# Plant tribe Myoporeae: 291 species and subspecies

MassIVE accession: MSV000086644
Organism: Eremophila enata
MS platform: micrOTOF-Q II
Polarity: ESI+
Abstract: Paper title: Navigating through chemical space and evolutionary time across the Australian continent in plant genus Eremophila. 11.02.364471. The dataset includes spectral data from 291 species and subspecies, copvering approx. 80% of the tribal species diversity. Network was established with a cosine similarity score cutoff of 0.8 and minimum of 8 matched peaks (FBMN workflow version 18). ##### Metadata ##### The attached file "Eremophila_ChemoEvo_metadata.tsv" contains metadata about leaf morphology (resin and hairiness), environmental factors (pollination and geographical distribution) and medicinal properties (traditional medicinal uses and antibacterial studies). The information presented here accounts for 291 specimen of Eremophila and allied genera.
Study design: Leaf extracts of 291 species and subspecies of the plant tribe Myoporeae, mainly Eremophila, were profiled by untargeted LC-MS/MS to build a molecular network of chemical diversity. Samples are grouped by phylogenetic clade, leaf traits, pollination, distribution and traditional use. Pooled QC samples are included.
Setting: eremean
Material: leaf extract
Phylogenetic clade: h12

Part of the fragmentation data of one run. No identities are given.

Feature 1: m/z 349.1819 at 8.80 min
347.075:999 332.050:756 333.052:535 317.031:519 314.037:432 331.040:366 289.034:273 315.044:242 117.086:146 318.036:123 297.039:121 334.057:120 267.177:101 298.048:92 316.055:91 123.136:85 147.081:82 91.061:81 163.072:81 163.108:81 161.100:78 290.049:78

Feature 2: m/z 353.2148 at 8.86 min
289.214:999 249.184:636 137.096:450 203.175:432 119.085:376 261.217:363 179.106:345 219.142:309 335.224:306 203.144:283 149.097:258 243.211:252 133.101:247 81.070:214 147.082:211 79.053:207 290.221:199 231.174:196 107.085:195 161.095:189 187.146:184 271.207:179

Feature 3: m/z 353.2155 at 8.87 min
289.213:999 137.097:615 261.220:545 249.184:534 119.085:450 203.181:437 271.204:418 179.105:414 335.222:370 69.069:340 219.140:339 149.095:321 243.211:277 231.172:267 290.218:263 159.116:240 79.052:234 105.068:228 213.161:223 147.115:221 93.069:219 95.086:217

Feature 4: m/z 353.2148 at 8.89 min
289.219:999 179.106:519 261.218:499 249.183:481 137.094:460 119.085:420 203.177:416 149.094:360 290.218:356 335.221:302 121.101:267 213.163:251 69.069:242 243.212:239 271.205:238 219.140:237 109.099:226 231.174:225 107.085:219 317.207:217 159.113:210 95.088:195

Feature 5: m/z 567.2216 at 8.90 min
149.096:999 179.069:947 121.100:834 311.149:726 167.107:502 93.068:431 197.081:214 107.083:195 119.087:184 293.146:179 180.073:175 150.106:156 127.040:113 312.149:106 122.105:103 79.051:86 111.046:68 133.102:65 145.048:63 239.102:63 297.263:62 313.148:62

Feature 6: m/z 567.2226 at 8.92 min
121.100:999 149.095:786 179.067:540 167.107:391 311.147:356 293.137:281 93.069:259 119.085:257 197.080:209 122.104:123 180.069:119 312.151:112 109.063:99 107.086:96 150.102:93 97.028:71 120.089:71 85.025:68 283.157:67 127.039:65 161.060:64 69.034:60

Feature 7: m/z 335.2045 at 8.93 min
147.079:999 97.064:806 317.211:694 105.069:646 119.085:420 299.202:360 259.169:355 95.048:309 159.116:303 107.084:302 145.102:300 257.187:298 199.149:286 289.214:286 133.099:268 287.202:265 157.100:256 185.130:254 81.068:254 161.131:251 221.151:248 99.044:230

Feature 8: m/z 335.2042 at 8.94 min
147.079:999 317.212:651 97.065:612 105.070:464 299.197:422 119.085:414 159.115:360 259.166:347 185.131:305 133.099:300 115.073:297 147.114:292 95.048:291 145.101:291 157.100:270 171.116:256 95.085:255 93.070:244 241.154:232 175.145:232 173.132:219 187.113:215

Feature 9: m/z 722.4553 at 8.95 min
335.221:999 336.224:248 370.260:228 337.222:55

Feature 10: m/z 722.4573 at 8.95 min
335.220:999 336.225:203 370.263:119 371.253:48 337.236:44

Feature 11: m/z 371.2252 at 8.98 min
335.218:999 317.212:416 319.219:215 95.086:213 133.098:204 107.084:182 199.139:168 145.099:164 289.211:157 115.076:156 299.198:153 93.071:148 185.130:142 119.085:129 203.136:123 81.071:117 109.101:117 301.206:113 105.073:110 121.099:109 336.241:102 305.212:101

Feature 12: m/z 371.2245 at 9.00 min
335.219:999 107.084:480 93.070:467 95.084:427 119.086:423 121.101:393 203.144:387 81.068:385 161.130:379 131.084:356 123.116:327 301.219:325 177.125:316 319.227:310 133.100:305 109.102:303 135.119:274 185.132:273 255.204:259 199.146:255 147.114:248 163.148:244

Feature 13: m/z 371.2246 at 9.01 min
81.068:999 107.085:862 95.085:775 123.115:734 119.086:719 121.100:669 109.099:615 301.217:600 93.068:588 131.081:535 231.137:526 105.068:508 159.118:498 163.145:478 133.100:450 147.117:439 335.222:439 161.132:431 185.131:409 255.205:369 175.143:366 319.228:353

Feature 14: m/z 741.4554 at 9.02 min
371.241:999 337.238:356 372.242:276 338.240:75 335.220:72 319.232:71 369.223:63 339.250:42

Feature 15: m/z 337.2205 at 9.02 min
123.115:999 107.084:738 81.069:673 109.101:624 133.101:621 93.070:542 119.084:526 95.085:524 121.102:450 147.116:431 145.100:419 159.116:417 105.070:400 135.115:369 79.053:319 117.069:272 163.142:262 131.084:231 97.064:216 67.053:213 161.131:213 173.132:209

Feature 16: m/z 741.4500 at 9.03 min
371.242:999 337.235:345 372.246:246 338.242:90 319.225:82 339.252:62 335.219:50

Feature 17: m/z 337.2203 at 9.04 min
107.084:999 133.101:958 123.117:943 95.084:923 81.069:920 109.101:877 93.071:864 121.099:825 147.116:648 135.115:578 145.099:563 83.085:528 159.116:522 97.064:506 119.083:499 91.054:492 105.069:424 161.132:378 79.053:353 131.084:344 67.053:336 199.146:333

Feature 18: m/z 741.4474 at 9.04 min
371.241:999 337.234:300 372.246:215 338.242:72 319.234:55

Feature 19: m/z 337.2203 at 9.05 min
95.085:999 81.068:888 123.115:818 93.070:698 107.084:644 83.084:632 133.101:592 109.100:543 119.085:519 121.099:518 147.117:512 135.116:464 173.129:415 161.131:413 105.070:402 67.052:374 145.098:366 199.147:355 149.131:323 69.068:308 301.216:283 79.053:282

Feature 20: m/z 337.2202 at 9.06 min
81.069:999 95.085:911 107.085:669 123.116:652 83.085:645 93.069:630 109.102:624 147.116:604 133.100:501 121.100:489 161.131:480 135.114:460 149.130:422 119.085:407 137.130:373 69.069:369 145.101:363 301.217:358 105.069:335 157.098:324 159.116:323 175.147:307

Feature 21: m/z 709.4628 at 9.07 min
337.236:999 338.238:222 319.224:182 355.242:74 371.240:66 320.225:44

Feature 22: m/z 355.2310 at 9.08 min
301.214:999 107.085:872 81.069:744 95.084:669 83.084:634 109.100:602 147.114:592 319.226:562 121.100:536 149.131:461 119.085:455 93.068:451 161.130:444 173.130:444 133.099:442 255.207:417 123.116:390 273.220:377 97.102:360 105.069:340 163.146:329 159.117:320

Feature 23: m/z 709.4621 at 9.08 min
337.235:999 338.241:178 319.227:167 355.242:98 371.237:43

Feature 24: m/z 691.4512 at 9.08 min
337.237:999 319.225:214 338.235:197 339.243:70 301.216:69 355.251:68 353.229:54 320.230:42

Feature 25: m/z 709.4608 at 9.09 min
337.236:999 338.238:226 319.225:205 355.245:104 320.229:50

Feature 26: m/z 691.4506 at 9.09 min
337.235:999 338.244:243 319.226:208 339.241:63 355.254:47

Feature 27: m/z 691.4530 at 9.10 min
337.236:999 319.229:310 338.238:257 320.233:98 353.235:89 355.246:76 339.244:56 301.213:53 317.211:45

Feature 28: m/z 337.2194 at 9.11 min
95.084:999 107.084:713 81.069:612 147.116:586 109.101:577 93.068:540 83.085:522 123.117:509 301.214:434 121.101:419 133.098:393 161.130:392 69.069:375 173.130:364 105.068:354 97.099:336 119.086:327 149.132:318 159.115:276 319.225:270 135.115:268 175.152:248

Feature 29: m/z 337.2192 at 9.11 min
95.085:999 147.115:691 81.069:565 109.100:558 83.085:520 123.116:512 119.085:479 107.086:445 93.069:422 121.100:421 133.100:383 161.129:355 135.117:343 301.215:339 149.131:331 97.100:313 137.130:273 173.132:267 69.070:267 145.101:247 159.116:239 105.069:235

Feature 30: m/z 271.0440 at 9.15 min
153.016:999 119.045:254 163.036:182 145.099:154 107.088:139 199.177:124 217.170:124 93.068:115 105.079:106

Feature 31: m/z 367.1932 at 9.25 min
275.200:999 303.194:740 276.204:274 304.199:185 285.182:178 137.094:163 257.186:160 189.127:94 179.110:79 227.143:77 173.095:74 121.097:72 177.127:71 165.109:70 349.212:67 119.090:62 185.131:62 349.272:62 289.262:61 277.200:59 257.144:58 175.104:57

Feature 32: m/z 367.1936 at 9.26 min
275.199:999 303.192:591 276.201:253 137.093:155 189.126:140 285.181:131 99.043:106 304.202:104 257.189:102 289.207:86 219.137:76 121.097:73 119.084:68 321.209:59 235.159:59 275.310:53 331.185:53 229.162:52 349.206:50 209.116:46 258.195:44 247.203:43

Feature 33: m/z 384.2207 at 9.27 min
303.195:999 275.199:482 304.201:240 349.201:183 285.178:156 321.207:134 276.201:124 322.206:83 350.218:72 313.175:68 137.099:66 113.072:64 85.076:63 271.209:63 331.229:58 99.045:57 165.085:55 157.098:51 301.213:51 367.223:48 217.112:47 243.145:45

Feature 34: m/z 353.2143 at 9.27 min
289.217:999 121.101:869 159.116:830 133.100:797 95.085:774 119.084:749 107.086:701 145.100:610 147.117:596 93.068:590 105.070:558 81.068:514 109.101:512 161.132:475 137.097:452 301.211:452 171.116:437 135.117:426 173.132:419 131.083:415 97.063:372 149.132:331

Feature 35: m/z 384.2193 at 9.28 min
303.190:999 275.199:424 349.199:220 304.196:211 276.213:203 137.093:114 285.187:110 113.060:101 321.205:95 350.198:81 189.156:72 187.141:70 257.188:67 331.187:60 201.119:59 313.188:58 95.083:57 111.047:56 215.146:55 197.128:51 145.100:50 149.129:50

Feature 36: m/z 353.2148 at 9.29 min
289.215:999 107.084:973 133.101:870 119.086:868 95.085:741 93.070:585 145.100:554 121.102:546 109.100:544 159.117:496 161.132:488 147.114:477 81.069:457 105.069:417 123.115:407 149.130:392 135.114:368 185.130:353 131.082:342 147.078:327 173.131:319 271.205:311

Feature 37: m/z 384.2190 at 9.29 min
303.194:999 275.198:480 349.201:190 137.096:163 321.202:159 285.177:142 304.191:140 350.202:112 99.045:85 258.201:72 331.187:68 161.129:64 175.114:61 93.068:55 121.112:53 133.100:52 259.240:51 289.225:49 313.176:49 276.209:46 261.174:45 322.218:45

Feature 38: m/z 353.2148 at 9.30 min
289.216:999 81.068:920 107.085:777 121.100:723 133.100:712 95.084:707 119.086:702 161.129:664 147.114:647 109.100:597 173.130:593 159.116:559 135.113:490 105.069:467 131.083:445 145.100:400 171.119:399 317.210:390 290.218:389 299.199:380 93.071:359 187.145:328

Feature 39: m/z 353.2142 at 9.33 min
289.214:999 121.099:839 119.085:808 133.100:753 95.086:706 81.068:667 107.086:604 147.117:559 93.070:549 109.101:519 161.132:516 145.102:504 137.094:430 271.206:395 105.070:376 131.085:370 171.117:364 135.116:364 317.211:361 91.053:355 299.198:342 123.117:334

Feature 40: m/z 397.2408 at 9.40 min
301.215:999 319.223:544 121.099:367 165.125:273 123.116:248 163.146:199 81.068:196 302.216:186 147.113:176 273.222:163 149.096:156 255.210:147 149.132:139 109.100:138 135.116:131 107.085:130 131.086:126 283.205:123 133.103:115 173.132:109 93.071:109 95.089:105

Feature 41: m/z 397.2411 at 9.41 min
301.216:999 319.223:513 107.085:315 163.146:278 121.101:267 123.115:250 81.069:247 95.083:238 255.209:227 147.113:210 173.133:208 302.216:188 283.208:186 165.122:182 149.129:180 149.094:179 302.244:171 177.128:167 159.112:157 191.143:138 119.089:133 175.142:128

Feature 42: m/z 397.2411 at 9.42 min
301.214:999 319.229:526 121.097:285 302.222:272 123.114:249 135.113:225 147.113:216 133.101:205 163.146:202 107.083:190 149.094:174 255.213:174 273.223:167 320.225:166 165.127:161 173.131:157 161.127:141 283.203:140 177.133:127 81.070:126 185.132:124 131.085:123

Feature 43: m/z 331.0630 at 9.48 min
315.048:999 316.053:753 270.055:601 211.142:434 286.043:398 147.114:382 107.080:366 193.151:340 183.109:335 315.210:324 120.114:319 119.082:309 317.097:309 83.043:303 147.076:303 267.168:298 286.011:293 169.099:288 285.177:288 188.141:277 300.062:277 121.104:272

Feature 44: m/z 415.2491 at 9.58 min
301.214:999 319.231:572 107.087:317 283.203:285 255.210:230 173.128:228 302.216:225 165.054:223 223.135:216 97.100:189 109.098:188 273.223:182 147.110:180 163.147:176 149.094:174 95.084:169 213.158:166 121.106:161 199.145:161 207.137:157 191.141:149 161.127:148

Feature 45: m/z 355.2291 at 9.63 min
107.084:999 109.099:819 121.102:797 95.084:674 133.100:674 105.069:588 93.070:535 301.215:497 119.085:487 159.117:467 147.117:446 163.146:410 161.132:401 131.084:396 81.068:393 173.134:389 135.116:368 123.115:361 185.129:353 145.102:318 157.100:311 175.146:306

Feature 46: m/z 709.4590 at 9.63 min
355.245:999 356.252:233 319.225:107 301.212:63 353.225:45

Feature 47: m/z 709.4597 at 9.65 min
355.245:999 356.250:270 319.226:103 337.235:55 301.217:50

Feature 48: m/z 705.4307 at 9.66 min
353.229:999 355.246:955 335.218:252 354.232:174 356.246:101 319.224:79 337.236:68 317.210:52 336.220:51

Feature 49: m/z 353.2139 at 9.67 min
109.099:999 107.085:943 123.116:838 95.085:837 81.069:722 119.084:673 93.069:669 121.100:666 133.100:620 147.114:550 105.069:463 173.130:462 161.130:457 135.115:433 145.100:428 149.131:416 159.114:396 299.196:380 69.069:371 163.145:315 131.085:303 211.148:298

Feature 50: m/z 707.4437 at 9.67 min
355.245:999 353.231:293 356.248:182 354.234:107 319.225:104 337.231:82 335.218:81 301.212:43

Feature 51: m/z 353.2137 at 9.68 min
107.084:999 109.100:953 123.115:869 95.086:801 93.069:786 119.084:697 121.100:650 81.068:644 135.114:601 147.114:596 133.101:555 161.132:474 159.114:463 105.069:442 145.100:417 173.131:416 69.068:400 149.130:373 299.195:352 197.130:317 131.084:295 317.206:291

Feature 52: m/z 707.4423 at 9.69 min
355.246:999 353.230:452 356.251:182 354.234:171 335.219:157 319.224:117 337.236:72 301.211:51 336.224:41

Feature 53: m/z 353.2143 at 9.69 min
95.085:999 123.116:986 93.069:960 107.084:952 109.100:880 121.100:722 119.085:680 81.068:657 133.100:571 145.099:533 147.115:524 173.130:521 135.116:518 159.115:468 69.068:444 161.132:419 317.211:417 149.133:413 105.069:408 299.196:398 197.131:356 185.131:345

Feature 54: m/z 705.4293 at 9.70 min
353.230:999 355.247:490 335.220:280 354.233:224 356.248:79 319.229:67 317.207:44 336.230:43

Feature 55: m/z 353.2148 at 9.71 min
123.115:999 109.100:786 107.085:753 81.069:701 95.085:668 93.070:668 119.084:596 121.100:561 135.115:500 159.116:461 105.069:456 69.069:449 133.100:443 145.099:422 147.113:418 299.197:417 161.130:390 173.131:379 197.129:348 149.131:304 131.085:294 317.211:294

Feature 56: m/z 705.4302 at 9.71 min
353.230:999 355.246:354 335.219:267 354.231:246 336.224:69 319.223:42 317.211:40

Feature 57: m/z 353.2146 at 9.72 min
107.084:999 95.085:779 109.100:764 123.116:725 81.069:637 121.100:619 119.085:615 93.069:574 159.116:495 135.115:464 83.086:436 161.131:426 69.069:418 147.115:406 133.100:392 105.069:383 131.084:376 149.132:371 145.100:343 317.216:337 271.203:322 197.132:313

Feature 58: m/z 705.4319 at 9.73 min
353.230:999 335.221:223 354.232:205 355.246:165 336.224:54 317.207:52

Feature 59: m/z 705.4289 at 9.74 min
353.230:999 335.220:240 354.234:214 355.244:129 336.227:65

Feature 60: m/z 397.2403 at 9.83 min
319.225:999 301.214:962 273.220:531 95.085:422 147.116:391 81.069:353 121.100:348 93.069:345 107.084:328 159.112:324 133.102:311 119.085:302 320.229:288 283.205:286 255.213:275 199.146:254 213.163:234 123.117:225 302.220:217 105.073:206 175.141:203 149.132:200

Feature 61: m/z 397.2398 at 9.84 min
319.226:999 301.213:850 81.068:455 95.085:447 273.220:390 107.083:332 302.217:314 121.101:310 149.132:308 147.119:306 109.102:304 93.069:291 255.213:281 119.083:268 123.116:257 161.132:240 199.148:216 175.146:214 283.208:206 191.141:191 320.229:187 133.099:187

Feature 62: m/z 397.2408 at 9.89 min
319.228:999 301.216:754 95.085:411 273.219:371 107.083:323 81.069:311 199.147:291 123.114:274 255.211:274 93.067:222 119.084:214 320.231:213 302.227:205 135.118:200 149.129:197 147.114:196 283.202:195 109.099:191 163.144:189 121.099:178 133.097:177 159.116:166

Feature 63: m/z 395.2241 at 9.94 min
301.212:999 319.222:546 121.100:433 95.085:405 123.116:396 159.118:308 109.102:286 135.113:274 147.117:257 145.099:248 107.087:243 255.205:242 173.129:230 133.100:229 175.143:218 161.130:211 299.191:177 165.127:172 283.202:168 149.131:161 93.071:154 119.081:149
